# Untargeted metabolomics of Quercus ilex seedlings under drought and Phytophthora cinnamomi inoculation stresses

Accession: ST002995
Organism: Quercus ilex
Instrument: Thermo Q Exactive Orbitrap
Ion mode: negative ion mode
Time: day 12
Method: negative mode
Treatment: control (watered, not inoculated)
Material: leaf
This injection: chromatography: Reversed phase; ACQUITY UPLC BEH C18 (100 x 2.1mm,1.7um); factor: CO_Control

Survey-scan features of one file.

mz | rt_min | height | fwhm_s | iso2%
517.1901 | 6.59 | 1.4e6 | 3 | -
685.2500 | 6.59 | 1.3e6 | 3 | -
499.2185 | 6.59 | 8.4e5 | 3 | -
385.1503 | 6.59 | 8.4e5 | 4 | -
559.2181 | 6.60 | 4.2e6 | 3 | -
615.2449 | 6.60 | 2.7e6 | 3 | -
475.1810 | 6.60 | 1.4e6 | 3 | -
475.2184 | 6.60 | 1.1e6 | 5 | -
511.2410 | 6.60 | 1.1e6 | 5 | -
489.1974 | 6.60 | 8.7e5 | 3 | -
110.9757 | 6.60 | 3.0e6 | 9 | -
487.1459 | 6.60 | 2.2e6 | 3 | -
573.2173 | 6.60 | 1.7e6 | 3 | -
495.2233 | 6.60 | 9.6e5 | 3 | -
491.2136 | 6.61 | 1.1e6 | 4 | 32
431.1557 | 6.61 | 3.3e6 | 3 | -
545.1868 | 6.61 | 2.5e6 | 3 | -
605.2219 | 6.61 | 1.0e6 | 3 | -
575.2322 | 6.62 | 3.2e6 | 3 | -
379.1973 | 6.62 | 1.8e6 | 3 | -
617.2237 | 6.62 | 1.1e6 | 3 | -
411.2155 | 6.63 | 1.7e6 | 3 | 34
473.2162 | 6.63 | 1.5e6 | 3 | -
571.2182 | 6.63 | 1.3e6 | 3 | -
463.2548 | 6.63 | 1.2e6 | 3 | -
254.9264 | 6.63 | 9.5e5 | 11 | -
112.9817 | 6.63 | 3.3e6 | 8 | -
471.2000 | 6.63 | 2.5e6 | 3 | -
455.2134 | 6.63 | 2.2e6 | 3 | -
327.2287 | 6.63 | 1.3e6 | 3 | -
273.0768 | 6.64 | 7.5e6 | 3 | -
409.1996 | 6.64 | 2.8e6 | 3 | 32
505.1741 | 6.64 | 1.3e6 | 3 | -
649.1532 | 6.64 | 9.1e5 | 3 | -
445.2442 | 6.64 | 4.9e6 | 3 | -
529.1921 | 6.64 | 2.8e6 | 3 | -
131.9442 | 6.64 | 8.9e5 | 13 | -
355.0821 | 6.64 | 8.1e5 | 3 | -
609.1248 | 6.65 | 5.9e6 | 3 | 9
597.1249 | 6.65 | 3.2e6 | 3 | 9
112.9818 | 6.65 | 2.6e6 | 5 | -
513.2311 | 6.65 | 2.6e6 | 3 | -
232.9443 | 6.65 | 1.4e6 | 14 | -
653.2220 | 6.65 | 9.6e5 | 3 | -
110.9757 | 6.65 | 3.3e6 | 6 | -
581.1866 | 6.65 | 1.6e6 | 3 | -
549.2549 | 6.65 | 1.6e6 | 4 | -
183.1025 | 6.66 | 1.9e6 | 4 | -
565.1713 | 6.66 | 1.0e6 | 3 | -
319.0771 | 6.66 | 7.9e5 | 3 | -
489.1038 | 6.66 | 4.8e6 | 3 | 5
527.2129 | 6.66 | 1.9e6 | 4 | -
495.2448 | 6.66 | 8.8e5 | 4 | -
525.2548 | 6.67 | 4.2e6 | 3 | 6
433.2078 | 6.67 | 3.6e6 | 3 | -
543.2059 | 6.67 | 3.6e6 | 3 | -
347.1709 | 6.67 | 1.7e6 | 5 | -
403.0281 | 6.67 | 1.0e6 | 3 | -
579.2070 | 6.67 | 1.0e6 | 3 | -
559.2019 | 6.67 | 8.9e5 | 3 | -
567.1141 | 6.67 | 4.4e6 | 3 | 7
593.2428 | 6.67 | 1.5e6 | 4 | -
573.1976 | 6.67 | 9.2e5 | 3 | -
619.2007 | 6.68 | 3.5e6 | 3 | 11
551.2133 | 6.68 | 1.4e6 | 3 | -
601.2123 | 6.68 | 9.6e5 | 3 | -
91.0036 | 6.68 | 5.4e6 | 4 | -
487.1610 | 6.68 | 1.2e6 | 3 | -
611.1940 | 6.68 | 9.4e5 | 3 | -
589.2499 | 6.69 | 3.1e6 | 3 | -
565.2498 | 6.69 | 1.8e6 | 4 | -
475.1798 | 6.69 | 8.4e5 | 4 | -
443.1557 | 6.69 | 8.3e5 | 3 | 65
155.1077 | 6.69 | 4.8e6 | 3 | -
421.2806 | 6.69 | 4.5e6 | 6 | -
497.1661 | 6.69 | 3.1e6 | 3 | -
407.1923 | 6.69 | 9.6e5 | 3 | -
479.2497 | 6.69 | 8.7e5 | 4 | -
461.2030 | 6.70 | 2.7e6 | 3 | -
221.0794 | 6.70 | 1.8e6 | 3 | -
627.1352 | 6.70 | 1.6e6 | 3 | -
557.2233 | 6.70 | 1.5e6 | 3 | -
393.1766 | 6.70 | 1.4e6 | 3 | -
461.1644 | 6.70 | 1.3e6 | 3 | -
157.0868 | 6.70 | 2.6e6 | 3 | -
265.1056 | 6.70 | 2.1e6 | 3 | -
263.1287 | 6.70 | 1.8e6 | 3 | -
409.1996 | 6.70 | 1.7e6 | 3 | -
585.3490 | 6.71 | 1.0e6 | 14 | -
341.1002 | 6.71 | 9.1e5 | 3 | -
429.1763 | 6.71 | 5.2e6 | 6 | -
449.2028 | 6.71 | 4.0e6 | 3 | -
569.2229 | 6.71 | 1.9e6 | 3 | -
593.1874 | 6.71 | 1.6e6 | 3 | -
421.2081 | 6.71 | 1.2e6 | 3 | -
367.1525 | 6.71 | 9.7e5 | 3 | -
487.1820 | 6.71 | 8.7e5 | 4 | -
547.2393 | 6.72 | 7.0e6 | 3 | -
429.1538 | 6.72 | 1.0e6 | 3 | -
509.2235 | 6.72 | 3.4e6 | 3 | -
513.1969 | 6.72 | 1.5e6 | 3 | -
503.1771 | 6.73 | 2.2e6 | 3 | -
629.2579 | 6.73 | 2.0e6 | 3 | 11
467.1921 | 6.73 | 1.3e6 | 4 | -
567.2576 | 6.73 | 1.3e6 | 3 | 33
473.2027 | 6.73 | 1.1e6 | 4 | -
663.2320 | 6.73 | 1.0e6 | 3 | -
645.2739 | 6.74 | 6.5e6 | 3 | 9
415.1972 | 6.74 | 3.5e6 | 3 | -
517.2282 | 6.74 | 2.6e6 | 6 | -
535.2385 | 6.74 | 2.0e6 | 5 | -
551.1768 | 6.74 | 1.2e6 | 3 | -
463.2548 | 6.74 | 8.2e5 | 9 | -
495.1622 | 6.75 | 2.9e6 | 3 | -
597.1248 | 6.75 | 1.7e6 | 3 | -
483.1854 | 6.75 | 1.4e6 | 5 | -
531.2063 | 6.75 | 1.4e6 | 5 | -
489.1767 | 6.75 | 1.2e6 | 3 | -
493.2082 | 6.75 | 1.2e6 | 3 | -
569.1641 | 6.75 | 8.8e5 | 3 | 42
463.2186 | 6.75 | 6.5e6 | 4 | 4
384.9350 | 6.75 | 3.6e6 | 15 | -
585.1801 | 6.75 | 2.9e6 | 3 | -
585.2343 | 6.75 | 2.4e6 | 3 | 9
581.1869 | 6.75 | 2.3e6 | 3 | -
553.2289 | 6.75 | 2.3e6 | 3 | -
485.1643 | 6.75 | 9.3e5 | 4 | -
621.2161 | 6.75 | 9.0e5 | 3 | -
455.1710 | 6.75 | 7.9e5 | 3 | -
431.1558 | 6.75 | 7.8e5 | 3 | -
91.0036 | 6.76 | 5.7e6 | 3 | -
598.4183 | 6.76 | 8.0e5 | 3 | -
511.2392 | 6.76 | 3.9e6 | 3 | -
553.2864 | 6.76 | 1.8e6 | 3 | -
643.2389 | 6.76 | 1.1e6 | 3 | -
533.2599 | 6.76 | 9.6e5 | 3 | -
471.1660 | 6.77 | 3.4e6 | 3 | -
92.9552 | 6.77 | 1.5e6 | 1 | -
585.1586 | 6.77 | 7.8e5 | 3 | -
579.2270 | 6.77 | 1.9e6 | 3 | -
515.1921 | 6.77 | 8.9e5 | 3 | -
523.2392 | 6.78 | 6.7e6 | 3 | -
591.2268 | 6.78 | 1.8e6 | 3 | -
92.9572 | 6.78 | 4.5e6 | 2 | -
790.5774 | 6.78 | 1.3e6 | 3 | 28
565.2497 | 6.78 | 8.5e5 | 3 | -
826.5579 | 6.79 | 7.3e6 | 4 | 43
888.5581 | 6.79 | 6.0e6 | 3 | 13
92.9556 | 6.79 | 3.2e6 | 3 | -
185.1182 | 6.79 | 2.1e6 | 3 | -
293.0490 | 6.79 | 1.9e6 | 5 | -
853.5767 | 6.79 | 1.7e6 | 4 | 17
93.0687 | 6.79 | 1.6e6 | 3 | -
93.0669 | 6.79 | 1.4e6 | 3 | -
922.5326 | 6.79 | 3.2e6 | 5 | -
908.5170 | 6.79 | 2.2e6 | 3 | 22
495.1881 | 6.80 | 1.0e6 | 6 | -
511.2181 | 6.80 | 9.1e5 | 3 | -
100.9335 | 6.81 | 6.3e6 | 2 | -
549.2549 | 6.81 | 5.0e6 | 5 | -
589.2483 | 6.81 | 1.9e6 | 3 | -
199.0975 | 6.81 | 4.0e6 | 3 | -
501.1769 | 6.81 | 2.7e6 | 3 | -
551.2718 | 6.81 | 8.1e5 | 6 | -
497.1657 | 6.82 | 2.2e6 | 4 | -
467.3234 | 6.82 | 1.1e6 | 3 | -
613.2288 | 6.82 | 8.9e5 | 3 | -
543.2057 | 6.83 | 2.4e6 | 3 | -
581.3164 | 6.83 | 1.6e6 | 3 | -
585.2340 | 6.84 | 2.8e6 | 3 | -
459.1870 | 6.84 | 2.0e6 | 3 | -
475.2186 | 6.84 | 1.8e6 | 3 | -
631.2398 | 6.84 | 1.6e6 | 3 | -
577.1223 | 6.84 | 1.5e6 | 3 | -
494.1454 | 6.84 | 1.4e6 | 3 | -
603.2445 | 6.84 | 1.2e6 | 3 | -
965.3864 | 6.84 | 1.1e6 | 2 | -
540.1506 | 6.84 | 1.0e6 | 3 | -
557.1637 | 6.84 | 7.6e6 | 3 | 6
477.2340 | 6.84 | 6.6e6 | 3 | -
91.0036 | 6.84 | 4.7e6 | 1 | -
495.1642 | 6.84 | 3.4e6 | 3 | -
591.1382 | 6.84 | 1.7e6 | 3 | -
641.1674 | 6.84 | 1.6e6 | 3 | -
625.1511 | 6.84 | 1.3e6 | 3 | -
608.1388 | 6.84 | 1.2e6 | 3 | -
485.1638 | 6.84 | 9.6e5 | 3 | -
685.2119 | 6.84 | 8.1e5 | 3 | -
522.1830 | 6.85 | 8.4e5 | 3 | -
110.9757 | 6.85 | 2.9e6 | 3 | -
112.9817 | 6.85 | 2.8e6 | 11 | -
551.1766 | 6.85 | 2.3e6 | 3 | -
617.2226 | 6.85 | 9.7e5 | 3 | -
431.1921 | 6.86 | 3.3e6 | 5 | -
395.1473 | 6.86 | 3.0e6 | 3 | -
569.1662 | 6.86 | 2.0e6 | 3 | -
587.2508 | 6.86 | 7.9e5 | 3 | -
641.2811 | 6.86 | 1.5e6 | 3 | -
130.9440 | 6.87 | 7.8e6 | 3 | -
112.9820 | 6.87 | 3.3e6 | 14 | -
